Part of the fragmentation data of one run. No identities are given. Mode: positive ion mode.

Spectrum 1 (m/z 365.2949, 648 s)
| m/z | rel. int. |
|---|---|
| 97.0712 | 7 |
| 100.9588 | 11 |
| 102.0045 | 5 |
| 111.9852 | 7 |
| 112.0922 | 53 |
| 114.9736 | 17 |
| 117.0284 | 14 |
| 256.1384 | 14 |
| 258.0388 | 14 |
| 281.9834 | 13 |
| 296.2710 | 6 |
| 302.0204 | 100 |
| 303.0189 | 22 |
| 319.9952 | 9 |
| 323.9953 | 20 |
| 346.0117 | 55 |
| 346.6739 | 5 |
| 348.0216 | 15 |
| 348.2952 | 6 |
| 363.2298 | 16 |

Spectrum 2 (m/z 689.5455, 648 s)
| m/z | rel. int. |
|---|---|
| 104.1056 | 8 |
| 110.1070 | 10 |
| 118.0890 | 12 |
| 124.9982 | 35 |
| 184.0697 | 18 |
| 271.8681 | 10 |
| 279.1542 | 10 |
| 324.8051 | 12 |
| 346.0062 | 9 |
| 363.9914 | 8 |
| 387.2920 | 9 |
| 503.3096 | 13 |
| 515.3553 | 9 |
| 533.3657 | 10 |
| 549.4805 | 100 |
| 550.4825 | 16 |
| 625.3550 | 10 |
| 638.3671 | 9 |
| 672.5410 | 15 |
| 673.4554 | 11 |
| 687.2463 | 8 |
| 689.5505 | 84 |

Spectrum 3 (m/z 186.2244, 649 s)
| m/z | rel. int. |
|---|---|
| 95.0750 | 37 |
| 115.0662 | 42 |
| 128.1338 | 45 |
| 130.1665 | 87 |
| 131.0498 | 5 |
| 132.8977 | 22 |
| 136.0776 | 41 |
| 186.2231 | 100 |

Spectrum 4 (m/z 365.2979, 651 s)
| m/z | rel. int. |
|---|---|
| 91.9620 | 18 |
| 97.0763 | 81 |
| 112.1066 | 32 |
| 137.0236 | 35 |
| 263.0167 | 25 |
| 264.9783 | 24 |
| 265.2524 | 31 |
| 278.0157 | 20 |
| 282.0109 | 19 |
| 302.0241 | 100 |
| 303.0091 | 58 |
| 303.9321 | 13 |
| 304.0212 | 19 |
| 307.0956 | 30 |
| 309.9846 | 20 |
| 312.2258 | 22 |
| 323.1387 | 30 |
| 323.9939 | 38 |
| 346.0035 | 71 |
| 347.3633 | 12 |
| 353.4179 | 16 |
| 362.3486 | 19 |

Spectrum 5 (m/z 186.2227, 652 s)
| m/z | rel. int. |
|---|---|
| 129.9608 | 5 |
| 130.1555 | 100 |
| 131.1526 | 16 |
| 178.1336 | 9 |

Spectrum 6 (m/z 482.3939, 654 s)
| m/z | rel. int. |
|---|---|
| 133.0844 | 28 |
| 138.0574 | 22 |
| 283.1627 | 100 |
| 285.2133 | 21 |
| 297.1560 | 21 |
| 315.0822 | 22 |
| 323.9368 | 25 |
| 338.2124 | 22 |
| 341.3036 | 21 |
| 389.7391 | 26 |
| 403.3500 | 40 |
| 412.2919 | 25 |
| 413.3546 | 34 |
| 414.2998 | 25 |
| 419.3568 | 21 |
| 422.0316 | 23 |
| 434.2937 | 28 |
| 444.8576 | 27 |
| 447.3300 | 21 |
| 465.3542 | 22 |
| 480.3523 | 30 |
| 480.5475 | 35 |

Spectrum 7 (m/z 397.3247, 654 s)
| m/z | rel. int. |
|---|---|
| 105.0758 | 51 |
| 112.1022 | 33 |
| 116.0554 | 36 |
| 277.2070 | 100 |
| 280.2428 | 28 |
| 283.2086 | 26 |
| 284.2110 | 37 |
| 289.2517 | 50 |
| 291.2085 | 24 |
| 296.2215 | 91 |
| 302.0485 | 35 |
| 345.2827 | 23 |
| 345.9966 | 30 |
| 347.2827 | 21 |
| 363.2002 | 22 |
| 363.3070 | 35 |
| 378.3429 | 23 |
| 379.2029 | 33 |
| 379.3143 | 29 |
| 380.3162 | 29 |
| 395.1956 | 22 |
| 395.3278 | 25 |

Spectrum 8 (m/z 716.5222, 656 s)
| m/z | rel. int. |
|---|---|
| 95.0846 | 8 |
| 119.0813 | 4 |
| 124.9966 | 5 |
| 184.0659 | 5 |
| 295.2253 | 5 |
| 306.2886 | 5 |
| 342.0289 | 5 |
| 357.8248 | 4 |
| 374.0598 | 5 |
| 383.2226 | 4 |
| 389.9738 | 6 |
| 418.0081 | 5 |
| 503.3060 | 22 |
| 504.3008 | 13 |
| 542.5146 | 4 |
| 575.4938 | 100 |
| 576.4976 | 60 |
| 577.5045 | 21 |
| 639.4488 | 8 |
| 699.5212 | 8 |
| 703.5817 | 9 |
| 714.4702 | 23 |

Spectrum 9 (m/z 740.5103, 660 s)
| m/z | rel. int. |
|---|---|
| 95.0782 | 7 |
| 110.1020 | 6 |
| 313.2703 | 6 |
| 353.2769 | 5 |
| 379.2880 | 7 |
| 380.2757 | 4 |
| 599.5005 | 100 |
| 600.5053 | 45 |
| 601.5159 | 87 |
| 601.7168 | 4 |
| 602.5273 | 29 |
| 682.4651 | 5 |
| 683.4566 | 6 |
| 722.4713 | 4 |
| 738.5109 | 5 |
| 740.5143 | 18 |

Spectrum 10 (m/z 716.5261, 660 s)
| m/z | rel. int. |
|---|---|
| 93.0591 | 7 |
| 95.0858 | 9 |
| 109.0988 | 6 |
| 184.0638 | 5 |
| 283.1798 | 6 |
| 342.0096 | 7 |
| 422.7133 | 5 |
| 423.2877 | 5 |
| 439.2142 | 6 |
| 503.2957 | 38 |
| 504.3477 | 9 |
| 546.3929 | 7 |
| 575.4979 | 100 |
| 576.4897 | 55 |
| 577.5038 | 14 |
| 640.2545 | 5 |
| 666.4909 | 6 |
| 699.5667 | 8 |
| 701.4025 | 5 |
| 713.4595 | 6 |
| 714.4520 | 15 |
| 714.6540 | 7 |

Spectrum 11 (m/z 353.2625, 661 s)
| m/z | rel. int. |
|---|---|
| 95.0776 | 3 |
| 98.9747 | 4 |
| 124.9931 | 1 |
| 138.1584 | 3 |
| 263.2518 | 1 |
| 264.2713 | 5 |
| 276.2453 | 2 |
| 295.2793 | 5 |
| 297.2440 | 3 |
| 306.8474 | 1 |
| 313.2973 | 5 |
| 317.3187 | 2 |
| 318.2945 | 2 |
| 319.2178 | 3 |
| 331.2917 | 2 |
| 332.2914 | 3 |
| 333.1945 | 2 |
| 335.3040 | 6 |
| 336.3611 | 3 |
| 338.2139 | 2 |
| 351.2340 | 11 |
| 353.2622 | 100 |

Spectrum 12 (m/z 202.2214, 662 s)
| m/z | rel. int. |
|---|---|
| 93.0488 | 4 |
| 100.1074 | 78 |
| 101.1127 | 12 |
| 116.9424 | 4 |
| 142.1608 | 100 |
| 143.1730 | 6 |
| 144.1795 | 5 |

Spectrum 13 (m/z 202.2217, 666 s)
| m/z | rel. int. |
|---|---|
| 98.0977 | 11 |
| 100.1087 | 35 |
| 101.1051 | 4 |
| 142.1593 | 100 |
| 143.1640 | 7 |

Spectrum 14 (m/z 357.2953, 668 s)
| m/z | rel. int. |
|---|---|
| 95.9627 | 21 |
| 109.0644 | 42 |
| 111.0760 | 100 |
| 121.1054 | 40 |
| 123.1207 | 75 |
| 265.2622 | 75 |
| 266.0426 | 10 |
| 279.1812 | 27 |
| 302.0161 | 31 |
| 303.2276 | 29 |
| 311.2273 | 27 |
| 316.0682 | 13 |
| 327.1776 | 36 |
| 337.3923 | 26 |
| 337.9722 | 13 |
| 339.2961 | 74 |
| 340.0074 | 22 |
| 340.2880 | 55 |
| 342.0013 | 24 |
| 342.1956 | 24 |
| 344.4072 | 10 |

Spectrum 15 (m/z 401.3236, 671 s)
| m/z | rel. int. |
|---|---|
| 95.0816 | 14 |
| 97.9863 | 16 |
| 105.0676 | 12 |
| 107.0798 | 22 |
| 131.1034 | 10 |
| 133.0616 | 8 |
| 271.2108 | 8 |
| 277.2095 | 52 |
| 279.2241 | 8 |
| 295.2231 | 100 |
| 296.2220 | 13 |
| 300.1576 | 8 |
| 329.8398 | 11 |
| 339.2663 | 10 |
| 365.2962 | 19 |
| 367.3340 | 17 |
| 368.3485 | 28 |
| 381.3130 | 10 |
| 382.2771 | 9 |
| 383.3294 | 10 |
| 385.3386 | 33 |
| 399.2948 | 10 |

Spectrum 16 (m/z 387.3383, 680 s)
| m/z | rel. int. |
|---|---|
| 91.0480 | 21 |
| 95.0854 | 60 |
| 101.0491 | 29 |
| 105.0572 | 20 |
| 109.1080 | 33 |
| 110.0626 | 26 |
| 111.0559 | 32 |
| 111.1179 | 23 |
| 112.0483 | 19 |
| 112.1147 | 20 |
| 130.0552 | 19 |
| 246.2221 | 16 |
| 261.1900 | 19 |
| 263.2271 | 100 |
| 272.2131 | 26 |
| 281.2416 | 22 |
| 299.2473 | 68 |
| 320.0259 | 23 |
| 345.9682 | 27 |
| 369.2248 | 18 |
| 373.8417 | 18 |
| 385.2691 | 20 |

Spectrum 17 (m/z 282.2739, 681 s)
| m/z | rel. int. |
|---|---|
| 91.0493 | 98 |
| 95.0772 | 83 |
| 97.0504 | 71 |
| 105.0630 | 79 |
| 109.0970 | 100 |
| 111.0764 | 100 |
| 112.0881 | 79 |
| 125.0121 | 71 |
| 125.1168 | 81 |

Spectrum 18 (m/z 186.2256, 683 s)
| m/z | rel. int. |
|---|---|
| 128.1503 | 11 |
| 130.1560 | 100 |
| 131.1588 | 29 |

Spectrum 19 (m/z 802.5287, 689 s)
| m/z | rel. int. |
|---|---|
| 97.0632 | 8 |
| 146.9994 | 7 |
| 263.2441 | 7 |
| 266.9936 | 6 |
| 283.9933 | 10 |
| 373.1965 | 7 |
| 388.3882 | 8 |
| 413.2432 | 9 |
| 418.1842 | 6 |
| 465.2591 | 8 |
| 547.2448 | 7 |
| 565.2892 | 6 |
| 567.3477 | 6 |
| 595.4076 | 7 |
| 597.4922 | 12 |
| 620.4705 | 13 |
| 667.2380 | 7 |
| 743.4739 | 22 |
| 744.4648 | 16 |
| 767.4944 | 7 |
| 800.6739 | 10 |
| 802.5237 | 100 |

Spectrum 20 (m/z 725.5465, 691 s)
| m/z | rel. int. |
|---|---|
| 95.0821 | 3 |
| 97.0945 | 5 |
| 98.9798 | 3 |
| 125.0044 | 6 |
| 137.1273 | 4 |
| 184.0714 | 4 |
| 313.2710 | 4 |
| 361.2560 | 5 |
| 362.2790 | 3 |
| 457.2616 | 5 |
| 530.5345 | 4 |
| 546.3380 | 3 |
| 548.5167 | 3 |
| 583.5065 | 3 |
| 607.3723 | 3 |
| 666.4769 | 19 |
| 667.4645 | 10 |
| 668.4594 | 3 |
| 685.4265 | 4 |
| 710.6020 | 5 |
| 723.4623 | 5 |
| 725.5518 | 100 |

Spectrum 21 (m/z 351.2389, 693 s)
| m/z | rel. int. |
|---|---|
| 118.9670 | 57 |
| 247.1773 | 51 |
| 247.2831 | 33 |
| 259.1243 | 20 |
| 277.1328 | 84 |
| 348.8700 | 29 |
| 349.0890 | 73 |
| 349.2223 | 100 |

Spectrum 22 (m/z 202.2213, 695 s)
| m/z | rel. int. |
|---|---|
| 98.0962 | 5 |
| 100.1073 | 47 |
| 101.1103 | 5 |
| 142.1596 | 100 |
| 143.1648 | 10 |
| 146.1621 | 5 |

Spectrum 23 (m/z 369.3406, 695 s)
| m/z | rel. int. |
|---|---|
| 91.0499 | 52 |
| 95.0766 | 43 |
| 96.0818 | 45 |
| 105.0675 | 91 |
| 109.0981 | 72 |
| 119.0791 | 77 |
| 123.1072 | 52 |
| 131.0792 | 100 |
| 263.9909 | 39 |
| 264.9953 | 41 |
| 273.2194 | 40 |
| 275.8916 | 39 |
| 291.1586 | 51 |
| 302.2750 | 48 |
| 310.3167 | 44 |
| 313.2774 | 38 |
| 324.3436 | 44 |
| 331.2716 | 39 |
| 333.3106 | 41 |
| 349.2670 | 84 |
| 351.2788 | 66 |
| 367.2668 | 89 |

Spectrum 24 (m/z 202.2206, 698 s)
| m/z | rel. int. |
|---|---|
| 100.1073 | 41 |
| 142.1578 | 100 |
| 143.1599 | 13 |

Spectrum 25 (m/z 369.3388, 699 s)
| m/z | rel. int. |
|---|---|
| 95.0792 | 8 |
| 101.0631 | 7 |
| 108.0788 | 12 |
| 133.1073 | 19 |
| 261.2436 | 9 |
| 264.9866 | 20 |
| 279.1323 | 10 |
| 293.2168 | 9 |
| 293.2788 | 8 |
| 294.3013 | 10 |
| 303.2805 | 8 |
| 322.2484 | 9 |
| 331.2314 | 10 |
| 332.2541 | 18 |
| 333.3239 | 9 |
| 342.8100 | 11 |
| 349.2679 | 100 |
| 350.2680 | 32 |
| 350.3629 | 8 |
| 351.3012 | 13 |
| 352.2093 | 11 |
| 369.3423 | 51 |

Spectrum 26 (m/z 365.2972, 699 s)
| m/z | rel. int. |
|---|---|
| 70.9630 | 9 |
| 78.0528 | 6 |
| 139.0707 | 11 |
| 151.1043 | 9 |
| 161.0977 | 8 |
| 162.0484 | 11 |
| 277.2089 | 8 |
| 295.2384 | 7 |
| 302.0198 | 18 |
| 302.2055 | 7 |
| 307.1456 | 9 |
| 324.0490 | 10 |
| 329.1793 | 8 |
| 331.2744 | 30 |
| 332.3022 | 5 |
| 332.7749 | 6 |
| 346.0080 | 20 |
| 349.2689 | 100 |
| 354.1867 | 8 |
| 363.2717 | 5 |

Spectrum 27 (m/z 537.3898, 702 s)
| m/z | rel. int. |
|---|---|
| 97.0613 | 4 |
| 283.1625 | 4 |
| 287.1499 | 3 |
| 298.1562 | 3 |
| 298.3706 | 3 |
| 325.2331 | 5 |
| 328.1914 | 4 |
| 332.2652 | 4 |
| 359.2787 | 4 |
| 363.9905 | 4 |
| 379.3140 | 3 |
| 397.2712 | 3 |
| 406.2568 | 5 |
| 476.2070 | 4 |
| 477.4284 | 3 |
| 500.3051 | 3 |
| 521.4159 | 6 |
| 534.4191 | 3 |
| 534.5782 | 3 |
| 534.7588 | 3 |
| 535.3797 | 4 |
| 537.3923 | 100 |

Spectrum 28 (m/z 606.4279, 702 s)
| m/z | rel. int. |
|---|---|
| 109.1027 | 38 |
| 115.9627 | 43 |
| 125.0050 | 35 |
| 291.2033 | 39 |
| 305.2179 | 36 |
| 309.2895 | 61 |
| 313.2718 | 33 |
| 319.2227 | 46 |
| 332.1736 | 39 |
| 340.2811 | 29 |
| 354.1073 | 30 |
| 355.0780 | 35 |
| 366.2551 | 30 |
| 395.2546 | 39 |
| 441.3805 | 29 |
| 464.3484 | 29 |
| 465.3418 | 47 |
| 467.3653 | 100 |
| 479.2712 | 30 |
| 495.3351 | 37 |
| 527.3469 | 40 |
| 591.3713 | 56 |

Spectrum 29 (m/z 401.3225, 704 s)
| m/z | rel. int. |
|---|---|
| 93.0730 | 34 |
| 110.0596 | 22 |
| 111.0339 | 19 |
| 122.1099 | 21 |
| 127.1154 | 29 |
| 129.0208 | 19 |
| 133.1079 | 29 |
| 139.1040 | 39 |
| 142.1584 | 49 |
| 165.1208 | 26 |
| 259.2084 | 32 |
| 277.2237 | 96 |
| 278.2315 | 23 |
| 289.1721 | 26 |
| 295.2352 | 100 |
| 299.1730 | 33 |
| 348.1918 | 22 |
| 348.2872 | 26 |
| 365.3001 | 46 |
| 366.3305 | 18 |
| 369.3225 | 44 |
| 399.2057 | 31 |

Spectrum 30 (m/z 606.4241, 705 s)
| m/z | rel. int. |
|---|---|
| 99.0810 | 35 |
| 101.0512 | 31 |
| 117.1127 | 39 |
| 204.0941 | 37 |
| 255.1964 | 39 |
| 284.7028 | 32 |
| 292.2151 | 31 |
| 309.2816 | 100 |
| 355.0995 | 57 |
| 395.2604 | 39 |
| 412.2890 | 37 |
| 465.3297 | 44 |
| 466.3613 | 57 |
| 467.3785 | 80 |
| 468.3722 | 40 |
| 476.2689 | 35 |
| 526.3676 | 40 |
| 528.3669 | 62 |
| 543.3851 | 36 |
| 573.4793 | 54 |
| 603.3678 | 39 |
| 604.4718 | 66 |

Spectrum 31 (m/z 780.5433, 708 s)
| m/z | rel. int. |
|---|---|
| 98.9703 | 6 |
| 117.0878 | 6 |
| 124.9952 | 13 |
| 129.0635 | 5 |
| 184.0848 | 16 |
| 283.1899 | 9 |
| 309.2429 | 6 |
| 346.0096 | 8 |
| 346.0905 | 9 |
| 369.0491 | 5 |
| 373.0975 | 8 |
| 459.2912 | 6 |
| 479.3289 | 6 |
| 493.3800 | 6 |
| 503.3884 | 6 |
| 508.4100 | 6 |
| 531.9300 | 7 |
| 627.4179 | 6 |
| 640.4976 | 5 |
| 664.4661 | 8 |
| 668.3066 | 5 |
| 780.5511 | 100 |

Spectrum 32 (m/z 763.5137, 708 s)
| m/z | rel. int. |
|---|---|
| 101.0686 | 100 |
| 102.0632 | 6 |
| 102.1224 | 6 |
| 175.1439 | 4 |
| 176.8666 | 4 |
| 284.2381 | 4 |
| 606.3563 | 4 |
| 625.5078 | 24 |
| 760.8542 | 6 |
| 761.8798 | 7 |

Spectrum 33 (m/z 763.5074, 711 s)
| m/z | rel. int. |
|---|---|
| 101.0671 | 100 |
| 102.0779 | 11 |
| 625.5346 | 10 |
| 760.8697 | 9 |

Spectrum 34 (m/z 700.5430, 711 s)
| m/z | rel. int. |
|---|---|
| 104.1092 | 9 |
| 184.0800 | 8 |
| 284.7158 | 6 |
| 313.3095 | 17 |
| 314.3097 | 6 |
| 337.2209 | 6 |
| 341.0120 | 7 |
| 353.2144 | 10 |
| 355.0530 | 7 |
| 357.3289 | 23 |
| 371.0968 | 11 |
| 395.2494 | 6 |
| 401.3638 | 6 |
| 407.2880 | 6 |
| 445.0962 | 8 |
| 493.3561 | 8 |
| 503.2913 | 14 |
| 639.4625 | 8 |
| 683.5256 | 51 |
| 684.5294 | 19 |
| 685.5644 | 9 |
| 700.5491 | 100 |

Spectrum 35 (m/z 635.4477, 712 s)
| m/z | rel. int. |
|---|---|
| 115.0699 | 63 |
| 184.0691 | 59 |
| 273.1431 | 37 |
| 283.2698 | 43 |
| 291.2094 | 44 |
| 319.2110 | 56 |
| 335.2562 | 40 |
| 374.0855 | 62 |
| 395.2603 | 81 |
| 435.3030 | 42 |
| 437.3354 | 45 |
| 452.3063 | 35 |
| 471.3495 | 58 |
| 476.2808 | 62 |
| 512.3457 | 35 |
| 576.4026 | 35 |
| 578.3157 | 37 |
| 583.2689 | 42 |
| 586.4346 | 65 |
| 617.4135 | 53 |
| 621.4161 | 36 |
| 633.4660 | 100 |

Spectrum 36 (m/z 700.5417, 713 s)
| m/z | rel. int. |
|---|---|
| 97.0942 | 14 |
| 124.9979 | 24 |
| 133.0759 | 11 |
| 184.0653 | 20 |
| 280.1750 | 13 |
| 313.3049 | 35 |
| 314.3015 | 12 |
| 329.2489 | 11 |
| 331.2460 | 12 |
| 357.3284 | 29 |
| 371.0961 | 25 |
| 395.2798 | 11 |
| 430.0776 | 11 |
| 445.1167 | 11 |
| 459.2677 | 30 |
| 470.3483 | 11 |
| 503.3175 | 33 |
| 504.3078 | 17 |
| 586.4112 | 15 |
| 683.5272 | 100 |
| 684.5259 | 48 |
| 685.5360 | 12 |

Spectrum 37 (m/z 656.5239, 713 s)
| m/z | rel. int. |
|---|---|
| 135.0977 | 5 |
| 152.0741 | 7 |
| 271.1649 | 5 |
| 299.0909 | 5 |
| 313.3089 | 10 |
| 324.1247 | 5 |
| 357.3268 | 9 |
| 365.2917 | 7 |
| 367.1477 | 5 |
| 397.2318 | 8 |
| 415.2601 | 19 |
| 459.2828 | 33 |
| 463.3790 | 5 |
| 504.2005 | 5 |
| 517.3820 | 5 |
| 595.4999 | 9 |
| 596.4932 | 5 |
| 599.3294 | 5 |
| 639.5015 | 89 |
| 640.5107 | 30 |
| 641.4998 | 7 |
| 656.5229 | 100 |

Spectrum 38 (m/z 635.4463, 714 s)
| m/z | rel. int. |
|---|---|
| 91.0523 | 47 |
| 115.0698 | 35 |
| 184.0838 | 44 |
| 269.1257 | 45 |
| 291.2153 | 50 |
| 300.1348 | 58 |
| 301.1069 | 82 |
| 305.1931 | 38 |
| 317.1024 | 35 |
| 323.2303 | 36 |
| 325.1075 | 53 |
| 377.2382 | 41 |
| 468.3383 | 36 |
| 469.3225 | 35 |
| 470.3290 | 35 |
| 491.3703 | 33 |
| 555.1966 | 37 |
| 586.4091 | 41 |
| 617.4199 | 43 |
| 632.4774 | 54 |
| 633.6250 | 38 |
| 635.4426 | 100 |

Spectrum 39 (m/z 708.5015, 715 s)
| m/z | rel. int. |
|---|---|
| 327.0754 | 6 |
| 363.1744 | 4 |
| 383.1449 | 31 |
| 439.1964 | 67 |
| 440.1985 | 9 |
| 440.3337 | 4 |
| 495.2680 | 55 |
| 496.2724 | 28 |
| 497.2728 | 7 |
| 551.3199 | 7 |
| 607.3905 | 21 |
| 608.3859 | 5 |
| 663.4512 | 100 |
| 663.6932 | 6 |
| 664.4514 | 61 |
| 665.4445 | 11 |
| 706.5304 | 4 |
| 708.5093 | 39 |

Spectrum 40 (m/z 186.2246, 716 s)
| m/z | rel. int. |
|---|---|
| 106.8945 | 12 |
| 128.1403 | 30 |
| 130.1573 | 100 |
| 131.1700 | 17 |
| 186.2244 | 30 |

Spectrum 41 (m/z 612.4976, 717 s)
| m/z | rel. int. |
|---|---|
| 255.1091 | 29 |
| 270.2851 | 14 |
| 299.1351 | 33 |
| 303.1398 | 16 |
| 327.1895 | 15 |
| 341.1914 | 17 |
| 355.0696 | 73 |
| 356.0865 | 32 |
| 357.3418 | 25 |
| 371.2241 | 18 |
| 415.2559 | 100 |
| 479.2485 | 14 |
| 480.2006 | 25 |
| 537.2360 | 15 |
| 557.4284 | 13 |
| 577.4457 | 13 |
| 582.2359 | 65 |
| 595.4794 | 94 |
| 596.4770 | 48 |
| 597.4720 | 35 |
| 610.1722 | 22 |
| 612.5026 | 53 |

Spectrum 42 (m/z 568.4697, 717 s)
| m/z | rel. int. |
|---|---|
| 101.0682 | 8 |
| 104.1141 | 7 |
| 117.0871 | 7 |
| 269.2788 | 8 |
| 281.2953 | 5 |
| 283.1562 | 7 |
| 289.0419 | 8 |
| 309.2608 | 7 |
| 310.2863 | 6 |
| 313.3106 | 28 |
| 316.3043 | 6 |
| 319.2060 | 7 |
| 327.2017 | 26 |
| 328.3024 | 7 |
| 337.2470 | 8 |
| 357.1206 | 5 |
| 371.2191 | 100 |
| 532.6833 | 5 |
| 533.6525 | 5 |
| 551.4603 | 66 |
| 552.4491 | 31 |
| 553.4355 | 6 |

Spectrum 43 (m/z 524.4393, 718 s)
| m/z | rel. int. |
|---|---|
| 299.3579 | 7 |
| 313.3065 | 6 |
| 327.2051 | 32 |
| 357.3372 | 5 |
| 507.4175 | 31 |
| 508.4341 | 7 |
| 509.4352 | 4 |
| 522.5947 | 100 |

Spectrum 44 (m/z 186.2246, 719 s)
| m/z | rel. int. |
|---|---|
| 112.1080 | 9 |
| 115.0436 | 9 |
| 128.1425 | 9 |
| 129.1515 | 10 |
| 130.1563 | 100 |
| 131.0485 | 6 |
| 131.1754 | 18 |
| 186.2254 | 14 |

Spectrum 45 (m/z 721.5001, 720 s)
| m/z | rel. int. |
|---|---|
| 117.0819 | 25 |
| 125.1157 | 29 |
| 322.7603 | 28 |
| 400.8006 | 23 |
| 411.0974 | 27 |
| 423.3244 | 58 |
| 433.2902 | 25 |
| 439.1896 | 100 |
| 479.1381 | 28 |
| 495.2520 | 32 |
| 528.3783 | 26 |
| 534.3985 | 23 |
| 538.3701 | 26 |
| 551.3704 | 26 |
| 642.4489 | 23 |
| 661.2061 | 23 |
| 663.4561 | 81 |
| 664.4393 | 51 |
| 671.0104 | 27 |
| 685.4348 | 95 |
| 685.5956 | 23 |
| 719.4739 | 31 |

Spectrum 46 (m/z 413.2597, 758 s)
| m/z | rel. int. |
|---|---|
| 125.1579 | 1 |
| 125.9043 | 1 |
| 264.2566 | 2 |
| 301.1385 | 15 |
| 302.1349 | 4 |
| 393.2989 | 3 |
| 411.2463 | 1 |
| 413.2642 | 100 |

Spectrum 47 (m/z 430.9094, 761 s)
| m/z | rel. int. |
|---|---|
| 151.8493 | 6 |
| 158.9650 | 100 |
| 259.2370 | 4 |
| 287.3328 | 12 |
| 294.9363 | 72 |
| 362.9143 | 26 |

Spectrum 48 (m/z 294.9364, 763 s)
| m/z | rel. int. |
|---|---|
| 90.9736 | 6 |
| 122.0145 | 18 |
| 132.8833 | 12 |
| 158.9676 | 100 |

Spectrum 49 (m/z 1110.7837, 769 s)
| m/z | rel. int. |
|---|---|
| 158.9650 | 7 |
| 294.9355 | 6 |
| 430.9120 | 100 |
| 431.9205 | 7 |
| 566.8904 | 35 |
| 702.8644 | 27 |
| 703.8629 | 4 |
| 838.8384 | 50 |
| 839.8310 | 5 |
| 974.8275 | 6 |

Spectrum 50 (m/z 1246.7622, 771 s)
| m/z | rel. int. |
|---|---|
| 158.9653 | 11 |
| 294.9383 | 8 |
| 430.9135 | 100 |
| 431.9181 | 6 |
| 566.9015 | 5 |
| 702.8646 | 43 |
| 703.8573 | 5 |
| 838.8438 | 26 |
| 974.8145 | 53 |
| 975.8275 | 8 |
| 976.8079 | 4 |
| 1110.7828 | 10 |

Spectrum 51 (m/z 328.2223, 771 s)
| m/z | rel. int. |
|---|---|
| 98.0892 | 32 |
| 106.9364 | 3 |
| 143.0814 | 5 |
| 295.1378 | 4 |
| 310.1984 | 3 |
| 328.2249 | 100 |

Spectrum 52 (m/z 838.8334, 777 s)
| m/z | rel. int. |
|---|---|
| 158.9595 | 12 |
| 430.9157 | 100 |
| 431.9215 | 31 |
| 432.9235 | 10 |
| 566.8878 | 5 |

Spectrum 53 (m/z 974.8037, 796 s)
| m/z | rel. int. |
|---|---|
| 430.9133 | 100 |
| 431.9208 | 24 |
| 432.9219 | 4 |
| 566.9028 | 6 |
| 702.8619 | 10 |
| 703.8613 | 7 |

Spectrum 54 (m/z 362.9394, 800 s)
| m/z | rel. int. |
|---|---|
| 94.0521 | 47 |
| 157.8883 | 24 |
| 237.7622 | 12 |
| 361.2134 | 100 |

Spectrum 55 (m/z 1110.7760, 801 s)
| m/z | rel. int. |
|---|---|
| 158.9615 | 9 |
| 430.9141 | 100 |
| 431.9229 | 7 |
| 566.8868 | 31 |
| 702.8590 | 31 |
| 838.8411 | 49 |
| 839.8432 | 5 |
| 974.8018 | 6 |

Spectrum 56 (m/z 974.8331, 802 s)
| m/z | rel. int. |
|---|---|
| 430.9105 | 100 |
| 431.9164 | 24 |
| 432.9102 | 11 |
| 566.8849 | 6 |
| 702.8675 | 7 |
| 703.8424 | 4 |

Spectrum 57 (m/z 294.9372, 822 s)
| m/z | rel. int. |
|---|---|
| 158.9640 | 100 |
| 159.9576 | 15 |
| 264.1193 | 12 |

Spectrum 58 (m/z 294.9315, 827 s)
| m/z | rel. int. |
|---|---|
| 158.9656 | 100 |
| 159.9582 | 14 |
| 162.9910 | 4 |
| 200.0014 | 16 |

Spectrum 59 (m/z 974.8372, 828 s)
| m/z | rel. int. |
|---|---|
| 158.9630 | 4 |
| 430.9131 | 100 |
| 431.9146 | 33 |
| 432.9143 | 10 |
| 566.8854 | 9 |
| 702.8698 | 7 |

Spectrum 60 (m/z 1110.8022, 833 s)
| m/z | rel. int. |
|---|---|
| 158.9620 | 14 |
| 294.9396 | 4 |
| 430.9134 | 100 |
| 431.9185 | 5 |
| 566.8890 | 32 |
| 702.8660 | 26 |
| 838.8362 | 49 |
| 839.8505 | 6 |
| 974.8013 | 6 |

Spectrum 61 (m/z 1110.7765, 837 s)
| m/z | rel. int. |
|---|---|
| 158.9634 | 9 |
| 294.9346 | 5 |
| 430.9124 | 100 |
| 431.9175 | 6 |
| 566.8907 | 33 |
| 702.8632 | 24 |
| 838.8330 | 45 |
| 839.8490 | 9 |
| 974.7979 | 4 |

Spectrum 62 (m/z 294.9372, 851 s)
| m/z | rel. int. |
|---|---|
| 158.9641 | 100 |

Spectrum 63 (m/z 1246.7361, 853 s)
| m/z | rel. int. |
|---|---|
| 158.9636 | 10 |
| 294.9393 | 7 |
| 430.9144 | 100 |
| 431.9164 | 6 |
| 566.8839 | 5 |
| 702.8604 | 36 |
| 838.8422 | 20 |
| 839.8480 | 4 |
| 974.8157 | 41 |
| 975.8016 | 9 |
| 1110.7711 | 4 |

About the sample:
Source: Homo sapiens
Mass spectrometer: micrOTOF-Q II
Study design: Cells infected with SARS-CoV-2 are studied by metabolomics and lipidomics using HPLC-MS to find biomarkers of the inflammatory condition.
Project: Study on the metabolomics and lipidomics approach of cells infected by SARS-CoV-2 virus
